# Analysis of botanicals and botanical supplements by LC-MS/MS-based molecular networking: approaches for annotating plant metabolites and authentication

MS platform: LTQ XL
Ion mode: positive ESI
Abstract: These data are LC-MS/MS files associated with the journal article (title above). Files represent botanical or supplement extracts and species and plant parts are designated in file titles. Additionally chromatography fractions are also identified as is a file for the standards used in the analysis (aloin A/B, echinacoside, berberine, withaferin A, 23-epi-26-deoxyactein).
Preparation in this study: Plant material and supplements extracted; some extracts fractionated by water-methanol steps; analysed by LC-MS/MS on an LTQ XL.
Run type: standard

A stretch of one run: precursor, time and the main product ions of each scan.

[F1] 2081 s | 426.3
over 15%:
404.9 / 403.0 / 402.4
up to 15%:
367.3 / 166.4 / 149.0

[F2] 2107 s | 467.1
over 15%:
409.3 / 408.5 / 407.4 / 406.5 / 393.4 / 392.5 / 379.5 / 365.3 / 364.2 / 353.2 / 351.3 / 337.1 / 335.3 / 321.6 / 321.0 / 317.5 / 307.3 / 295.3 / 279.2 / 277.1 / 263.3 / 251.2 / 238.2 / 237.0 / 205.2 / 179.0 / 177.1 / 151.2

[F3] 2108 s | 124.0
over 15%:
124.0 / 82.8
up to 15%:
81.0

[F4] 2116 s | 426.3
over 15%:
404.9 / 403.0
up to 15%:
404.1 / 166.8 / 149.0

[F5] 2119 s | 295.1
over 15%:
277.3 / 249.1 / 237.2 / 235.2 / 207.1 / 195.1
up to 15%:
295.3 / 276.3 / 263.2 / 259.3 / 251.1 / 237.9 / 236.3 / 234.0 / 233.0 / 223.2 / 221.0 / 209.1 / 192.9 / 191.1 / 181.1 / 179.0 / 177.0 / 165.0 / 153.0 / 137.0 / 123.0 / 110.9

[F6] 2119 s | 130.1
over 15%:
130.1 / 73.9 / 56.9
up to 15%:
87.9

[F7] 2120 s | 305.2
over 15%:
305.3 / 287.2 / 261.2 / 247.2 / 245.0
up to 15%:
277.1 / 275.2 / 271.1 / 263.3 / 262.4 / 259.3 / 243.2 / 233.3 / 218.8 / 217.0 / 213.5 / 212.3 / 205.1 / 204.1 / 191.2 / 189.3 / 185.1 / 151.0 / 132.9 / 132.2 / 122.8 / 120.9 / 95.0

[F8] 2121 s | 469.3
over 15%:
469.5 / 451.4 / 437.4 / 409.4 / 408.5 / 395.3 / 381.2 / 380.4 / 367.6 / 363.4 / 351.5 / 339.4 / 338.8 / 329.4 / 325.1 / 311.3 / 309.3 / 307.1 / 297.2 / 281.2 / 265.2 / 253.2 / 251.2 / 237.0 / 225.3 / 209.1 / 181.1 / 179.1

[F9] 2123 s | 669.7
over 15%:
669.6
up to 15%:
660.8 / 645.4 / 631.7 / 623.4 / 612.6 / 611.9 / 602.5 / 597.6 / 593.2 / 586.6 / 581.4 / 567.3 / 563.7 / 539.4 / 525.7 / 497.2 / 482.2 / 481.3 / 451.3 / 423.2 / 399.1 / 393.2 / 369.7 / 367.2 / 313.2 / 309.1 / 235.1

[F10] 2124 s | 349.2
over 15%:
349.1 / 331.2 / 291.2
up to 15%:
306.1 / 305.3 / 303.3 / 289.2 / 288.0 / 287.2 / 277.2 / 276.1 / 273.3 / 263.2 / 261.2 / 249.2 / 247.1 / 237.1 / 235.1 / 233.2 / 220.9 / 219.3 / 215.1 / 193.2 / 190.8 / 181.2 / 180.1 / 161.1 / 137.0

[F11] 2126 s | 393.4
over 15%:
393.2 / 375.3 / 335.3 / 333.2
up to 15%:
376.2 / 365.3 / 350.3 / 349.3 / 347.3 / 334.2 / 332.4 / 331.5 / 321.3 / 320.1 / 319.3 / 305.2 / 303.2 / 293.2 / 291.3 / 279.1 / 263.2 / 261.2 / 247.2 / 237.2 / 235.2 / 221.0 / 207.1 / 193.1

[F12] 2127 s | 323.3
over 15%:
305.1 / 265.2 / 263.2 / 235.2 / 209.2
up to 15%:
306.2 / 293.2 / 291.2 / 287.2 / 279.1 / 278.2 / 277.1 / 267.1 / 266.1 / 264.1 / 262.5 / 261.2 / 249.2 / 237.1 / 233.2 / 223.1 / 221.3 / 220.7 / 219.0 / 193.0 / 191.1 / 177.0 / 123.0

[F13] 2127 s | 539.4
over 15%:
539.6 / 521.3 / 507.6 / 495.6 / 493.3 / 481.4 / 480.3 / 479.3 / 465.5 / 451.3 / 439.1 / 437.5 / 435.0 / 425.3 / 419.4 / 409.3 / 407.2 / 399.3 / 353.4 / 351.3 / 337.4 / 335.2 / 306.2 / 298.2 / 295.1 / 293.4 / 237.1 / 223.1

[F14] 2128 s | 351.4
over 15%:
351.2 / 333.3 / 305.3 / 293.2 / 291.2 / 263.1 / 237.1
up to 15%:
307.1 / 290.5 / 289.2 / 277.3 / 275.1 / 251.1 / 249.1 / 235.1 / 233.2 / 223.1 / 219.1 / 209.0 / 207.0 / 205.1 / 195.0 / 193.1 / 191.0 / 179.0 / 165.0 / 163.0 / 123.0

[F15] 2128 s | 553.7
over 15%:
553.5 / 535.3 / 525.1 / 524.5 / 495.4 / 493.4 / 485.3 / 479.3 / 467.2 / 453.2 / 438.8 / 423.2 / 395.5 / 381.3 / 379.2 / 367.2 / 365.3 / 363.3 / 351.2 / 335.3 / 321.2 / 314.3 / 313.3 / 277.4
up to 15%:
515.8 / 468.1 / 451.5 / 309.2

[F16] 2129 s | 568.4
over 15%:
568.5 / 550.4 / 549.3 / 539.3 / 523.5 / 521.5 / 509.4 / 508.5 / 507.5 / 493.3 / 483.2 / 479.5 / 437.0 / 425.3 / 423.3 / 409.3 / 408.5 / 393.3 / 379.4 / 377.3 / 353.4 / 351.3 / 337.2 / 336.6 / 335.3 / 323.3 / 307.2 / 265.0

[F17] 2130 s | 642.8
over 15%:
642.5 / 625.7 / 624.5 / 611.5 / 585.5 / 583.6 / 371.2
up to 15%:
614.4 / 603.9 / 599.7 / 581.5 / 580.7 / 559.6 / 557.4 / 555.6 / 543.7 / 536.6 / 529.5 / 525.2 / 522.5 / 513.4 / 501.5 / 452.7 / 429.6 / 409.5 / 353.2 / 291.5 / 268.3

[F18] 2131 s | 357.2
over 15%:
357.2 / 339.3 / 338.2 / 325.1 / 320.9 / 311.4 / 298.4 / 296.3 / 283.3 / 271.1 / 269.3 / 268.3 / 267.2 / 265.2 / 253.1 / 251.0 / 240.2 / 225.1 / 223.0 / 213.2 / 209.0 / 197.0 / 181.0 / 123.1
up to 15%:
323.3 / 299.2 / 260.4 / 169.2

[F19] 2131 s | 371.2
over 15%:
371.1 / 353.2 / 352.5 / 339.2 / 335.2 / 325.5 / 313.2 / 311.2 / 309.1 / 297.3 / 292.4 / 283.2 / 282.6 / 269.3 / 267.0 / 265.2 / 255.2 / 239.1 / 213.0 / 211.1 / 209.1 / 181.0 / 154.8
up to 15%:
296.6 / 285.0 / 253.1 / 238.0 / 193.2

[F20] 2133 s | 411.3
over 15%:
393.3 / 353.2 / 343.1 / 323.2
up to 15%:
379.3 / 375.2 / 365.3 / 351.3 / 337.3 / 311.2 / 309.3 / 305.2 / 297.1 / 295.3 / 293.1 / 281.0 / 267.1 / 253.1 / 249.3 / 239.0 / 237.2 / 225.2 / 223.1 / 208.9 / 178.9

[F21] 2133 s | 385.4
over 15%:
385.1 / 367.2 / 339.1 / 327.1 / 325.3 / 324.4 / 323.5 / 313.3 / 311.2 / 297.3 / 293.2 / 289.1 / 283.2 / 273.0 / 269.2 / 255.2 / 253.0 / 251.1 / 245.3 / 237.0 / 225.1 / 211.0 / 209.0 / 197.0 / 181.0 / 142.8 / 137.0 / 122.9

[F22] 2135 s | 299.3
over 15%:
282.4 / 268.2 / 254.2 / 238.3 / 158.2
up to 15%:
281.1 / 280.2 / 256.0 / 254.9 / 241.3 / 240.4 / 239.5 / 237.6 / 228.0 / 211.1 / 187.3 / 186.2 / 155.0 / 132.1 / 117.0 / 100.0 / 99.0

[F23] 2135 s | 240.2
over 15%:
240.2 / 183.0 / 123.0 / 108.9 / 94.9 / 82.9 / 80.9
up to 15%:
221.1 / 212.2 / 181.0 / 178.0 / 165.0 / 98.9 / 97.0 / 84.9 / 78.9 / 71.0

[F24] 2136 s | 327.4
over 15%:
282.2 / 268.9 / 266.0 / 186.2
up to 15%:
327.3 / 309.3 / 308.5 / 296.2 / 295.3 / 284.3 / 283.1 / 271.1 / 259.0 / 253.2 / 239.1 / 238.3 / 237.1 / 213.2 / 211.1 / 197.1 / 187.2 / 184.2 / 155.1 / 132.9 / 123.1 / 117.1 / 100.0 / 98.9

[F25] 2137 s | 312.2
over 15%:
312.5 / 294.4 / 293.5 / 268.2 / 266.1 / 253.1 / 252.3 / 251.2 / 250.2
up to 15%:
297.5 / 296.2 / 295.2 / 284.5 / 281.7 / 269.3 / 267.2 / 254.2 / 243.7 / 238.3 / 237.1 / 224.1 / 211.2 / 196.1 / 194.7 / 186.1 / 179.1 / 165.2 / 95.0

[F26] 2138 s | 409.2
over 15%:
391.2 / 390.3 / 351.3 / 350.3 / 349.3 / 348.2 / 347.3 / 341.2 / 321.2 / 295.2 / 237.0
up to 15%:
379.0 / 377.2 / 365.3 / 363.3 / 362.4 / 357.3 / 323.3 / 313.2 / 309.3 / 307.3 / 305.1 / 293.2 / 291.3 / 289.3 / 251.2 / 235.2 / 179.1

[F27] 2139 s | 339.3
over 15%:
321.2 / 281.2 / 278.2 / 277.3 / 209.1 / 142.9
up to 15%:
320.3 / 303.2 / 296.4 / 295.3 / 293.2 / 280.2 / 279.0 / 276.5 / 271.0 / 267.1 / 265.2 / 251.2 / 249.2 / 239.2 / 237.2 / 225.0 / 223.1 / 203.0 / 197.2 / 192.9 / 181.0 / 125.0

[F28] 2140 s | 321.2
over 15%:
303.2 / 302.3 / 263.1 / 262.3 / 261.2 / 233.2 / 132.0
up to 15%:
299.9 / 293.5 / 292.2 / 285.0 / 277.3 / 276.2 / 275.2 / 274.0 / 260.1 / 259.0 / 253.2 / 252.5 / 247.3 / 221.2 / 219.3 / 216.7 / 205.1 / 201.3 / 193.0 / 191.0 / 139.0

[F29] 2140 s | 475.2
over 15%:
475.5 / 457.4 / 456.6 / 407.2
up to 15%:
465.8 / 458.4 / 446.9 / 439.3 / 431.4 / 428.9 / 417.4 / 416.6 / 415.4 / 414.3 / 413.5 / 401.3 / 387.5 / 386.4 / 383.3 / 379.6 / 361.3 / 345.3 / 344.3 / 343.2 / 327.1 / 285.3 / 255.2 / 253.2

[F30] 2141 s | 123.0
over 15%:
123.0 / 110.7 / 99.8 / 94.9 / 81.9 / 80.9
up to 15%:
119.6 / 118.0 / 111.5 / 106.0 / 104.9 / 104.0 / 101.8 / 92.9 / 67.0 / 57.0
